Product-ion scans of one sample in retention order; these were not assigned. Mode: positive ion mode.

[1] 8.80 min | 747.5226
200.9500/1.10 336.9265/0.51 747.5225/100.00

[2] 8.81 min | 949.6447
158.9633/1.05 226.9519/2.92 336.9293/0.70 404.9162/0.56 472.9034/0.73 747.5234/0.76 748.5353/0.54 949.6425/100.00

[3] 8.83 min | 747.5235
200.9518/5.26 216.9208/1.82 226.9525/2.26 307.2630/0.63 336.9283/2.38 404.9138/0.51 695.9424/0.76 724.7854/1.61 725.1162/1.26 725.7888/0.66 744.4764/0.79 745.0002/0.63 745.5057/14.17 747.5218/100.00

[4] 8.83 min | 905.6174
158.9612/0.87 226.9506/2.31 362.9317/1.30 430.9165/1.19 905.6169/100.00

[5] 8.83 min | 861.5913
861.5916/100.00

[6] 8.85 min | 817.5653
226.9505/0.61 817.5651/100.00

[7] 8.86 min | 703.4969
90.9748/3.25 158.9626/7.03 226.9522/31.91 362.9255/3.22 430.9132/4.31 680.0795/2.66 680.7684/5.18 681.0828/3.15 681.4299/2.99 681.7603/3.38 699.9781/2.95 700.4423/5.34 701.4811/12.90 703.4999/100.00

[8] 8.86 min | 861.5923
158.9636/1.64 200.9522/2.33 216.9196/1.76 226.9500/4.89 336.9271/2.37 456.8395/1.78 796.5290/4.03 813.1677/1.75 837.5162/2.68 837.8467/3.17 838.1833/1.98 838.5213/1.28 859.5646/2.26 861.5908/100.00

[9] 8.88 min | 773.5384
226.9482/1.22 773.5389/100.00

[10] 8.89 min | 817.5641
200.9512/7.06 216.9216/7.10 226.9519/12.63 329.2456/5.18 410.8664/4.87 752.4918/5.23 768.8109/4.87 793.5099/8.12 793.8227/13.71 794.1583/5.23 798.1552/7.51 815.5377/6.40 817.5652/100.00

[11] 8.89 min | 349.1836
184.8876/12.06 349.1834/100.00

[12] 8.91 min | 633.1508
90.9752/12.14 158.9646/9.28 226.8749/7.81 226.9515/33.50 227.9550/4.78 294.8640/7.42 429.3392/6.74 612.0528/5.68 615.3814/5.06 631.0566/4.72 631.4767/9.61 633.1511/100.00

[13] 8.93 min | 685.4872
90.9795/0.80 158.9641/1.03 200.9561/1.09 216.9224/1.26 218.9204/0.85 226.9503/1.70 353.2917/0.62 682.4442/0.65 683.4453/0.93 685.4862/100.00

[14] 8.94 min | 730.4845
158.9643/5.10 200.9518/8.01 226.9494/5.47 307.2607/4.53 320.8626/4.53 326.8953/3.34 388.8510/3.51 664.4312/3.28 710.0959/3.18 710.4440/3.21 710.7753/5.88 727.4548/4.05 728.4926/15.14 730.4840/100.00

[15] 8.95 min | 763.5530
90.9781/1.69 200.9503/3.22 216.9239/4.64 218.9214/1.76 226.9512/8.15 352.8954/2.34 362.9291/1.74 730.4842/2.72 730.9874/4.04 731.4771/2.11 739.4690/1.90 739.7997/3.40 740.1335/3.15 763.5542/100.00

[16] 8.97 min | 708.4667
200.9514/8.01 226.9509/7.41 307.2600/2.79 378.9218/3.62 642.4216/3.42 705.4582/4.02 706.4485/3.36 708.4714/100.00

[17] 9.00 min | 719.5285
158.9619/9.88 174.9526/14.00 200.9506/13.26 226.9492/6.26 242.9423/9.03 320.8636/9.70 378.9147/9.37 686.4570/18.29 686.9529/11.74 687.4592/6.21 695.4294/12.19 695.7706/10.89 717.4842/6.94 719.5276/100.00

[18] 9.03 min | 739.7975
158.9648/7.83 200.9527/42.55 226.9490/13.82 307.2639/9.16 308.2683/5.64 336.9273/11.98 404.9070/7.60 640.0444/8.70 640.3833/17.28 640.7137/6.05 676.9384/5.93 695.4382/5.18 737.5015/8.00 739.7950/100.00

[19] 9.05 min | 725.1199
158.9655/6.13 200.9507/6.25 216.9219/6.46 226.9549/10.76 307.2647/5.18 625.3737/13.28 625.7040/15.31 626.0349/7.94 680.7595/10.47 681.4351/5.26 685.4282/6.00 722.4977/3.81 723.4736/4.43 725.1177/100.00

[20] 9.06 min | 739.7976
90.9758/6.23 158.9655/6.41 200.9528/23.60 226.9514/8.31 336.9296/13.42 640.0426/6.23 675.5209/7.53 695.4286/11.34 695.7706/17.22 696.1134/11.86 708.4757/6.10 708.9755/7.75 724.7805/6.49 739.7931/100.00

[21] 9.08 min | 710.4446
200.9543/11.41 226.9530/5.19 310.9244/3.58 336.9333/4.12 413.2609/3.43 497.3355/3.30 610.6907/4.34 611.0245/4.40 611.3583/3.43 666.0845/4.62 707.4564/12.92 707.9580/8.80 708.4670/20.15 710.4432/100.00

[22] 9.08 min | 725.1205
64.9777/5.60 184.8887/5.86 200.9509/8.27 216.9192/5.19 226.9541/13.21 320.8670/5.29 337.1039/6.58 388.8540/5.45 497.3507/5.75 541.3661/4.93 680.7601/8.58 681.0984/15.21 681.4099/6.63 725.1207/100.00

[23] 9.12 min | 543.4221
64.9778/1.51 90.9773/1.57 158.9650/1.07 184.8869/0.98 200.9525/17.19 216.9250/1.47 226.9524/1.12 252.8737/1.05 285.2999/0.89 294.8655/1.61 312.2966/0.79 336.9286/1.34 540.5339/1.07 543.4222/100.00

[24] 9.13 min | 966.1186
158.9621/6.82 200.9537/3.23 216.9226/3.55 226.9506/13.32 307.2634/3.31 420.9043/4.25 556.8741/3.79 816.5016/2.83 817.0045/3.27 817.5050/2.94 899.5889/5.36 900.0864/8.02 900.5811/4.45 966.1214/100.00

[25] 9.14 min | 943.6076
158.9657/3.43 200.9522/4.06 226.9501/12.67 307.2599/1.88 336.9243/2.77 362.9344/1.66 472.9007/1.74 794.4841/5.57 794.9933/2.65 795.4804/2.87 877.5681/3.62 878.0704/3.02 878.5660/2.77 943.6060/100.00

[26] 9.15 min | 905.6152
158.9644/1.70 200.9510/1.29 226.9516/5.43 242.9369/1.00 294.9357/1.09 362.9244/1.86 430.9140/2.25 833.5346/0.99 834.0427/1.10 877.5596/2.58 878.0763/1.89 901.0843/0.99 901.5804/1.68 905.6157/100.00

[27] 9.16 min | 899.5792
158.9640/4.05 199.1667/2.19 200.9541/2.89 216.9237/2.06 226.9512/13.65 307.2602/2.94 352.9071/3.29 420.8909/2.44 488.8929/2.38 750.4620/7.05 750.9517/4.41 751.4584/2.10 863.0721/2.17 899.5801/100.00

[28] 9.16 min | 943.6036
158.9623/7.84 200.9547/7.01 216.9233/6.02 226.9511/19.93 307.2666/4.93 310.9267/3.30 336.9288/9.13 877.5601/17.99 878.0664/16.86 878.5671/9.78 906.5868/3.90 907.1011/4.21 940.6412/4.21 943.6100/100.00

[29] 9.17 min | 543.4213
64.9800/5.36 184.8876/13.18 200.9516/100.00 201.9556/7.83 226.8753/11.57 252.8768/9.45 256.2639/8.95 294.8609/8.47 311.2943/12.27 336.9274/5.50 541.5439/11.63 543.4193/19.96

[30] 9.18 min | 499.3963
90.9764/6.02 158.9634/13.09 184.8895/3.10 226.8801/1.44 226.9512/9.35 252.8764/2.26 499.3974/100.00

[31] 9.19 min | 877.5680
90.9766/4.85 158.9630/4.54 200.9530/6.95 226.9506/9.46 336.9247/6.51 362.9271/3.53 404.9111/4.67 728.4357/5.47 728.9419/3.97 811.5352/3.16 812.0392/3.03 841.0495/3.84 875.5933/4.07 877.5650/100.00

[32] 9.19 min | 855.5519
174.9527/5.85 199.1703/5.55 200.9525/5.92 216.9234/5.45 226.9502/6.06 227.2013/6.11 242.9431/5.01 310.9243/10.10 378.9130/10.24 514.8913/5.34 706.4281/13.35 706.9337/9.70 707.4203/5.01 855.5515/100.00

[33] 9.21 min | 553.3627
90.9762/4.06 158.9622/7.28 216.9222/8.80 226.9495/9.65 280.8981/5.72 550.6254/42.41 551.6360/12.24 553.3637/100.00

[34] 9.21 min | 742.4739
200.9516/100.00 216.9242/11.45 226.9510/27.20 307.2594/6.67 336.9281/40.26 404.9155/15.48 708.9633/6.52 709.4777/9.44 718.7779/27.12 719.1155/36.50 719.4515/23.03 719.7961/16.80 740.1309/10.89 742.4795/74.90

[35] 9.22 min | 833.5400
158.9653/5.28 200.9509/7.89 218.9208/5.90 226.9511/40.16 354.8943/8.50 362.9235/12.96 430.9099/8.13 684.4214/9.62 684.9197/11.43 763.1422/4.91 796.5361/6.44 797.0086/8.09 797.5181/5.45 833.5403/100.00

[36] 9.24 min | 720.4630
158.9624/4.90 184.8869/3.83 200.9518/10.53 226.9516/6.48 242.9424/4.83 252.8773/5.37 310.8361/4.80 310.9270/9.88 378.9113/5.80 686.4704/7.31 686.9750/5.66 700.1146/4.55 718.7817/17.47 720.4589/100.00

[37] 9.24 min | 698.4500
90.9772/1.48 158.9631/2.37 184.8878/0.76 200.9532/0.88 226.9506/6.95 227.2019/3.59 294.8619/1.11 362.8540/1.00 362.9243/1.22 661.9172/1.37 665.4720/0.90 674.7485/1.19 675.0938/0.73 698.4494/100.00

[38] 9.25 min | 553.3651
64.9773/7.24 158.9634/20.37 216.9225/13.38 226.9542/6.73 550.6286/100.00 551.6273/45.70 553.3715/20.54

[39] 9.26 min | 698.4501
158.9627/6.72 200.9548/2.38 226.8767/1.80 226.9512/16.74 227.2009/2.77 242.8461/1.59 294.8576/1.56 661.4045/1.80 664.4448/1.54 674.7607/2.38 675.0891/3.27 675.4232/1.60 675.7506/3.27 698.4490/100.00

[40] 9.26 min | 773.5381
158.9637/1.01 200.9521/1.01 226.9522/4.10 232.9140/0.51 362.9302/0.71 748.4677/0.84 773.5379/100.00

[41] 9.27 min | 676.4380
90.9784/0.65 200.9527/10.63 226.9504/1.05 227.2003/1.91 336.9284/2.92 404.9169/0.69 656.0808/0.59 674.7589/5.33 676.4365/100.00

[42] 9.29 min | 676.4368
158.9630/1.17 200.9521/14.53 216.9224/0.74 226.9506/2.68 227.2021/2.29 309.2729/0.76 336.9265/4.20 404.9109/0.88 642.4228/1.04 656.0839/1.25 656.4133/1.20 660.0872/0.71 674.7568/4.54 676.4367/100.00

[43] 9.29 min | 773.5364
90.9769/4.93 158.9631/10.94 200.9530/14.97 226.9511/41.55 242.9382/3.89 310.9335/3.38 336.9300/4.47 362.9254/6.95 368.8877/3.49 404.9074/3.65 430.9214/5.54 742.4857/4.58 742.9761/4.18 773.5377/100.00

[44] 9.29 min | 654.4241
90.9782/0.50 216.9255/0.51 226.9513/1.04 227.2009/2.67 228.2029/0.51 654.4235/100.00

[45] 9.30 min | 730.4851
200.9519/62.57 226.9514/100.00 252.8786/34.82 320.8635/57.96 456.8405/32.19 689.7642/29.79 704.4482/49.92 705.4423/30.19 728.4167/26.76 728.9557/33.61

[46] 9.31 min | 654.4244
174.9519/0.56 184.8844/0.60 200.9493/0.73 216.9185/0.58 226.9547/0.63 227.2000/1.76 252.8760/0.91 654.4233/100.00

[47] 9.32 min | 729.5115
158.9629/1.22 184.8900/0.60 200.9518/1.03 216.9218/0.85 226.9489/1.37 252.8754/0.93 320.8657/1.07 388.8542/0.55 456.8293/0.62 632.4073/0.81 704.4434/0.73 727.4646/1.10 727.9743/0.71 729.5119/100.00

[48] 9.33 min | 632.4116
158.9635/0.78 226.9514/1.83 227.2005/2.06 294.8661/0.54 612.0571/0.82 630.7301/0.60 632.4108/100.00

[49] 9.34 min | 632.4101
158.9635/0.74 226.9505/1.45 227.2005/2.51 294.8611/0.51 612.3857/0.67 632.4099/100.00

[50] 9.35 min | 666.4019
90.9757/4.82 158.9629/13.83 199.1670/3.37 200.9511/31.03 226.9518/16.64 227.2002/5.38 311.2924/4.76 632.4092/100.00 632.9102/76.17 633.4111/26.81 633.9186/11.35 663.4368/12.68 663.9290/3.37 664.4426/10.33

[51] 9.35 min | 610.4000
200.9521/3.99 227.2010/1.86 610.3969/100.00

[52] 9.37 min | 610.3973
200.9517/3.00 227.2014/1.98 610.3970/100.00

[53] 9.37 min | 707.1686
158.9635/1.53 200.9523/4.25 226.9499/4.46 232.9142/1.08 320.8658/1.03 336.9238/0.99 368.8857/1.43 610.3957/4.61 610.9036/2.15 676.4244/1.70 676.9410/1.07 677.4359/1.15 704.4332/1.09 707.1668/100.00

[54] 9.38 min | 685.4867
90.9752/4.64 184.8904/2.98 200.9500/3.04 216.9250/12.68 218.9243/2.72 226.9495/8.46 285.0149/2.92 355.0643/3.65 588.3839/4.36 588.8863/4.23 660.0847/3.78 660.4150/6.57 660.7467/3.72 685.4852/100.00

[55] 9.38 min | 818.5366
158.9639/12.65 200.9523/7.17 216.9210/10.75 226.9509/18.99 284.9142/3.12 310.8287/2.85 342.8725/3.29 352.9068/6.97 446.8969/3.12 669.4119/12.29 669.8981/2.95 670.4122/6.14 815.5422/3.55 818.5349/100.00

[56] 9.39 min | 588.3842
227.2005/1.68 588.3842/100.00

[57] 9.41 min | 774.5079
158.9655/2.58 174.9524/1.86 200.9525/7.15 226.9508/15.20 294.9342/1.84 310.9250/1.99 336.9285/4.86 362.9241/2.12 368.8891/2.37 625.3826/8.68 625.8875/8.03 626.3898/5.17 772.0073/2.10 774.5087/100.00

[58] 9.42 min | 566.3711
226.9505/0.84 227.1994/1.10 566.3704/100.00

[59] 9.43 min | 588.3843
158.9635/1.28 184.8873/2.25 185.8916/0.69 190.9249/1.04 200.9527/2.91 216.9200/1.46 226.9532/1.06 227.1994/1.64 252.8750/1.69 346.7876/1.13 588.3832/100.00

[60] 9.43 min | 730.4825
158.9617/1.46 200.9510/1.22 226.9499/2.86 252.8762/1.64 320.8639/2.91 388.8566/1.15 566.3738/2.40 581.3578/15.75 581.8564/12.06 582.3626/6.12 582.8712/1.46 687.4498/0.81 727.4777/0.85 730.4825/100.00

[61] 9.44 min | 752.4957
158.9638/2.99 200.9541/2.62 216.9219/8.17 226.9508/10.81 342.8771/2.44 344.8657/1.69 352.7974/3.38 352.8944/2.79 409.2859/1.83 453.3239/2.10 603.3718/3.21 603.8687/2.95 604.3900/2.23 752.4949/100.00

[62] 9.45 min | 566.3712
90.9777/1.37 158.9634/2.87 226.9512/3.78 227.2018/0.61 566.3706/100.00

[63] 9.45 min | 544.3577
227.1994/0.55 544.3575/100.00

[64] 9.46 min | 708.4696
158.9645/1.92 174.9547/1.19 200.9504/6.11 216.9190/1.54 252.8773/1.19 336.9245/1.90 378.9177/1.32 544.3554/3.03 544.8603/1.81 559.3467/16.35 559.8463/9.26 560.3442/4.94 560.8448/1.29 708.4698/100.00

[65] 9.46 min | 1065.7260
226.9510/0.57 1065.7263/100.00

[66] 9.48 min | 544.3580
200.9509/1.26 226.8754/0.64 227.1985/0.62 544.3571/100.00

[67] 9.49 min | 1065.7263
158.9621/2.91 200.9519/1.57 226.9504/5.28 336.9294/0.90 388.8474/0.74 430.9159/1.08 456.8485/1.10 462.8839/0.97 464.8686/0.74 488.8724/1.06 556.8731/0.75 728.7875/1.10 1021.6943/1.47 1065.7268/100.00

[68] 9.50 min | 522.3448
158.9617/0.55 184.8884/1.99 216.9257/0.62 252.8749/1.12 522.3441/100.00

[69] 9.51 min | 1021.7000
1021.7002/100.00

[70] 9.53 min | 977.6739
977.6738/100.00

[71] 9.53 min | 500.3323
90.9765/14.42 158.9631/32.86 176.9727/1.36 184.8879/9.23 226.9511/19.30 227.2026/1.82 227.9553/2.33 252.8757/3.62 320.8647/1.57 498.3863/1.47 500.3318/100.00

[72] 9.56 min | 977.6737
158.9638/1.27 200.9530/0.89 226.9513/3.36 227.1972/0.58 336.9268/0.69 362.9275/1.56 430.9126/1.39 436.8767/0.64 504.8645/0.54 933.6422/1.26 934.6426/0.67 977.6733/100.00

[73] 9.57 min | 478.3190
158.9643/42.07 216.9226/82.08 475.3189/31.37 478.3165/100.00

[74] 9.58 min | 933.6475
933.6476/100.00

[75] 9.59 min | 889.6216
889.6215/100.00

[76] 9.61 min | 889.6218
889.6221/100.00

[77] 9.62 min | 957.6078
226.9523/7.21 889.6201/100.00 890.6238/49.12 891.6266/13.96 892.6251/3.21 953.6915/9.70 954.6943/14.90 955.6870/5.47

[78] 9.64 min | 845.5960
845.5958/100.00

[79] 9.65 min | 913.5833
226.9494/3.31 845.5953/100.00 846.5991/50.98 847.6027/12.55 848.6092/3.24 909.6651/3.11

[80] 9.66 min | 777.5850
158.9648/13.34 200.9515/62.11 216.9231/7.81 226.9516/18.53 227.1998/23.13 242.9380/5.92 310.9276/9.22 336.9273/10.33 352.9010/5.58 368.8847/13.57 378.9152/6.55 404.9161/5.48 497.3462/27.05 777.5851/100.00

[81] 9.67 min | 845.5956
845.5954/100.00

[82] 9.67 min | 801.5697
801.5690/100.00

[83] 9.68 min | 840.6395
90.9753/5.87 158.9641/26.88 200.9508/21.23 216.9200/4.62 226.9510/100.00 227.2012/20.12 227.9577/4.97 294.9377/4.94 336.9265/5.65 362.9269/41.87 368.8863/9.34 378.9125/4.33 430.9156/24.69 446.9147/4.22

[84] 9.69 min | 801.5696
801.5698/100.00

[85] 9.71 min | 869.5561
158.9646/12.02 200.9519/18.51 216.9209/3.75 226.9501/45.02 336.9272/9.66 362.9281/5.94 394.8853/3.87 404.9147/4.61 430.9120/4.64 801.5680/100.00 802.5738/57.37 803.5727/12.31 865.6295/4.34 866.6338/5.14

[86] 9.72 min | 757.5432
757.5433/100.00

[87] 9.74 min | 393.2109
90.9762/9.09 134.0951/5.77 158.9611/10.31 393.2089/100.00

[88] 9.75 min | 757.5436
757.5433/100.00

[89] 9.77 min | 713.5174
713.5175/100.00

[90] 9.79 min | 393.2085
90.9785/12.82 158.9646/4.42 393.2094/100.00

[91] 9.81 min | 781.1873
158.9635/1.30 174.9531/1.74 200.9507/3.27 216.9245/1.14 226.9530/2.83 310.8329/0.96 310.9271/2.25 356.0735/0.99 370.8783/1.09 378.9167/1.65 446.9105/1.08 713.5269/1.14 779.5251/1.11 781.1871/100.00

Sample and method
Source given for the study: Marine Sediment
Acquired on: impact
Extract: 50% methanol
Method: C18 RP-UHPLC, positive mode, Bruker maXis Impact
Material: marine reef sediment
Dataset: SEED Sediment Samples Dec 2018
Keywords: Marine Sediment, Reef, Soil
